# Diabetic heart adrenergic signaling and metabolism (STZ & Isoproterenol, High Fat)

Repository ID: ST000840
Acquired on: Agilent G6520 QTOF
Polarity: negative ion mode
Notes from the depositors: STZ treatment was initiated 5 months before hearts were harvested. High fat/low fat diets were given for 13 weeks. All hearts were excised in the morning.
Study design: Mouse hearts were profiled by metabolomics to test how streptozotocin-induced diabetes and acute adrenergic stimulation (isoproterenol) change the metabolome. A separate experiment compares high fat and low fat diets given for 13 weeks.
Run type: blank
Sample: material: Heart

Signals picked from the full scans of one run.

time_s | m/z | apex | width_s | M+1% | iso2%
1155 | 405.963 | 6.4e3 | 43 | - | -
1156 | 253.998 | 1.8e4 | 38 | - | -
1156 | 117.012 | 1.2e4 | 8 | - | -
1157 | 711.976 | 1.0e4 | 32 | - | -
1157 | 256.013 | 7.2e3 | 38 | 15 | -
1157 | 300.002 | 6.7e3 | 39 | - | -
1158 | 352.983 | 1.3e4 | 12 | 15 | 56
1159 | 318.965 | 1.2e4 | 11 | 19 | 12
1159 | 236.976 | 7.0e3 | 11 | 14 | -
1159 | 240.990 | 6.6e3 | 12 | - | -
1160 | 137.019 | 1.5e4 | 10 | - | -
1160 | 314.951 | 1.4e4 | 11 | 19 | 11
1160 | 119.019 | 7.0e3 | 6 | - | -
1160 | 114.996 | 6.2e3 | 10 | - | -
1161 | 133.006 | 1.7e4 | 10 | 6 | -
1165 | 147.021 | 5.8e4 | 9 | 7 | -
1166 | 250.992 | 7.6e3 | 11 | - | -
1168 | 175.023 | 6.6e3 | 8 | - | -
1174 | 265.030 | 1.0e4 | 9 | - | -
1176 | 390.969 | 6.2e3 | 9 | 19 | 20
1182 | 463.937 | 7.8e3 | 18 | 23 | -
1184 | 441.955 | 1.3e4 | 15 | 14 | 8
1185 | 389.035 | 5.4e4 | 8 | 13 | -
1185 | 252.903 | 1.4e4 | 14 | - | -
1186 | 118.935 | 1.3e4 | 16 | - | -
1190 | 291.070 | 1.7e5 | 18 | 12 | -
1192 | 261.060 | 1.2e4 | 12 | 11 | -
1198 | 313.039 | 2.4e4 | 38 | - | -
1201 | 288.936 | 2.8e4 | 9 | 16 | 9
1201 | 198.944 | 1.1e4 | 9 | 11 | 10
1201 | 366.913 | 7.8e3 | 11 | 19 | -
1201 | 287.940 | 6.2e3 | 9 | - | -
1207 | 232.913 | 8.2e3 | 16 | - | -
1208 | 172.821 | 6.2e3 | 10 | 7 | 54
1209 | 170.823 | 7.2e3 | 11 | - | -
1213 | 291.070 | 1.0e5 | 5 | 12 | -
1214 | 254.970 | 7.3e4 | 7 | - | -
1214 | 361.059 | 3.0e4 | 8 | - | -
1214 | 346.040 | 2.0e4 | 8 | 13 | 3
1215 | 175.019 | 1.3e4 | 5 | - | -
1217 | 463.946 | 6.8e3 | 26 | - | -
1218 | 112.930 | 1.2e5 | 10 | 2 | 10
1219 | 405.011 | 3.4e4 | 9 | 14 | 13
1221 | 198.908 | 7.8e3 | 16 | - | -
1222 | 216.917 | 1.2e4 | 17 | - | -
1223 | 441.965 | 8.7e3 | 20 | - | -
1223 | 174.937 | 8.1e3 | 27 | - | -
1228 | 291.070 | 2.5e5 | 15 | 12 | 2
1229 | 261.060 | 2.1e4 | 9 | 12 | -
1231 | 137.016 | 1.0e4 | 7 | 9 | -
1232 | 216.969 | 8.9e3 | 8 | 8 | 8
1244 | 260.995 | 1.4e4 | 9 | 10 | 22
1257 | 168.826 | 8.2e3 | 26 | - | -
1258 | 170.823 | 1.3e4 | 27 | - | -
1259 | 172.821 | 1.0e4 | 25 | - | -
1260 | 232.913 | 1.4e4 | 30 | - | -
1269 | 194.895 | 6.1e4 | 7 | - | -
1269 | 272.870 | 2.5e4 | 7 | 24 | 17
1269 | 134.886 | 2.3e4 | 8 | - | -
1269 | 176.885 | 1.4e4 | 7 | 17 | 9
1269 | 195.895 | 9.7e3 | 8 | - | -
1269 | 116.922 | 9.1e3 | 9 | - | -
1270 | 347.024 | 1.8e4 | 9 | 13 | 4
1270 | 136.884 | 8.4e3 | 8 | - | -
1273 | 390.992 | 1.1e4 | 7 | 25 | 13
1291 | 329.023 | 2.2e4 | 71 | - | -
1293 | 159.104 | 1.3e4 | 68 | - | -
1295 | 203.092 | 7.9e3 | 68 | - | -
1296 | 621.105 | 1.0e4 | 55 | - | -
1296 | 351.008 | 8.3e3 | 72 | - | -
1299 | 313.051 | 7.5e4 | 69 | 13 | -
1299 | 627.114 | 1.3e4 | 58 | - | -
1299 | 643.086 | 7.5e3 | 61 | 29 | 16
1301 | 293.074 | 2.5e4 | 69 | 11 | -
1302 | 291.070 | 1.1e6 | 69 | - | -
1305 | 247.081 | 1.9e4 | 68 | - | -
1306 | 292.073 | 1.4e5 | 68 | - | -
1306 | 273.060 | 1.1e4 | 69 | 15 | -
1307 | 605.132 | 3.5e4 | 55 | 25 | -
1307 | 157.089 | 7.5e3 | 68 | - | -
1309 | 335.032 | 1.4e4 | 72 | - | -
1309 | 187.062 | 7.2e3 | 67 | - | -
1349 | 293.983 | 7.9e3 | 18 | - | -
1351 | 294.980 | 3.0e4 | 18 | 15 | 8
1353 | 191.009 | 3.1e5 | 15 | 6 | 2
1354 | 111.002 | 6.3e4 | 16 | 6 | -
1354 | 197.029 | 9.2e3 | 16 | - | -
1354 | 212.990 | 6.4e3 | 12 | - | -
1355 | 372.955 | 2.8e4 | 18 | 21 | 11
1356 | 371.959 | 6.9e3 | 18 | - | -
1362 | 85.024 | 1.1e4 | 9 | 7 | -
1363 | 129.011 | 3.6e4 | 9 | 7 | -
1363 | 172.999 | 1.5e4 | 10 | 8 | -
1431 | 343.980 | 2.5e4 | 151 | - | -
1433 | 426.004 | 6.7e3 | 10 | 17 | -
1442 | 344.987 | 7.5e3 | 18 | - | -
1513 | 172.948 | 1.5e4 | 284 | - | -
1542 | 154.938 | 1.1e4 | 298 | - | -
1555 | 258.908 | 6.3e3 | 316 | - | -
1589 | 232.913 | 2.5e4 | 254 | - | -
1593 | 286.898 | 7.4e3 | 256 | - | -
1601 | 583.235 | 1.6e4 | 9 | 38 | 10
1610 | 325.018 | 9.0e3 | 12 | 23 | 46
1610 | 289.044 | 6.7e3 | 14 | 25 | -
1611 | 211.068 | 3.0e4 | 11 | 18 | 6
1611 | 93.029 | 2.0e4 | 11 | 7 | -
1611 | 59.010 | 9.5e3 | 11 | - | -
1611 | 271.087 | 8.7e3 | 11 | 19 | 8
1619 | 463.288 | 8.4e3 | 9 | 30 | 13
1620 | 581.219 | 1.1e4 | 9 | 36 | -
1622 | 521.397 | 6.4e3 | 34 | - | -
1623 | 285.085 | 1.3e4 | 12 | 23 | 10
1623 | 593.455 | 1.3e4 | 27 | 40 | -
1626 | 573.430 | 7.7e3 | 52 | 43 | -
1626 | 503.389 | 6.5e3 | 45 | - | -
1627 | 595.471 | 3.9e4 | 37 | 38 | 12
1631 | 433.220 | 1.8e4 | 12 | 23 | -
1631 | 457.218 | 6.8e3 | 13 | 29 | -
1633 | 575.445 | 1.7e4 | 67 | 41 | -
1633 | 265.135 | 1.1e4 | 8 | 16 | 6
1637 | 465.110 | 8.5e3 | 15 | - | -
1637 | 549.430 | 6.9e3 | 49 | - | -
1637 | 555.420 | 6.5e3 | 40 | 47 | -
1638 | 577.460 | 1.3e4 | 113 | - | -
1641 | 421.209 | 1.3e4 | 9 | 25 | -
1644 | 441.114 | 5.7e4 | 15 | 32 | 44
1645 | 405.139 | 5.6e4 | 16 | 33 | 14
1646 | 409.219 | 7.5e3 | 15 | 26 | -
1648 | 255.220 | 2.2e4 | 11 | 19 | 3
1651 | 281.235 | 6.9e3 | 25 | - | -
1653 | 579.474 | 7.6e3 | 64 | 38 | -
1655 | 557.435 | 4.4e4 | 47 | - | -
1659 | 558.438 | 1.7e4 | 49 | - | -
1669 | 283.251 | 1.1e4 | 15 | 23 | -
1697 | 559.449 | 1.4e4 | 108 | - | -
1705 | 599.209 | 7.8e3 | 26 | 48 | 22
1707 | 635.184 | 2.8e4 | 26 | 50 | 59
1729 | 722.481 | 6.3e3 | 101 | - | -
1745 | 820.537 | 1.4e4 | 184 | 49 | -
1746 | 784.553 | 6.9e3 | 151 | - | -
1751 | 845.586 | 9.2e3 | 205 | - | -
1753 | 846.558 | 3.4e4 | 167 | 50 | -
1762 | 844.575 | 1.6e4 | 168 | - | -
1772 | 835.504 | 1.3e4 | 49 | 52 | 17
1772 | 725.491 | 8.1e3 | 172 | - | -
1796 | 829.255 | 6.9e3 | 54 | 71 | 70
1803 | 887.525 | 1.3e4 | 72 | - | -
1806 | 886.522 | 4.4e4 | 67 | - | -
1811 | 885.518 | 8.5e4 | 66 | - | -
1852 | 861.518 | 3.0e4 | 70 | 51 | -
1855 | 724.532 | 6.2e3 | 87 | - | -
1909 | 870.592 | 7.4e3 | 87 | - | -
1912 | 872.574 | 1.2e4 | 84 | - | -
1916 | 873.575 | 6.4e3 | 77 | - | -
1923 | 888.536 | 6.8e3 | 74 | - | -
1972 | 766.511 | 1.1e4 | 84 | - | -
2033 | 742.511 | 1.0e4 | 91 | - | -
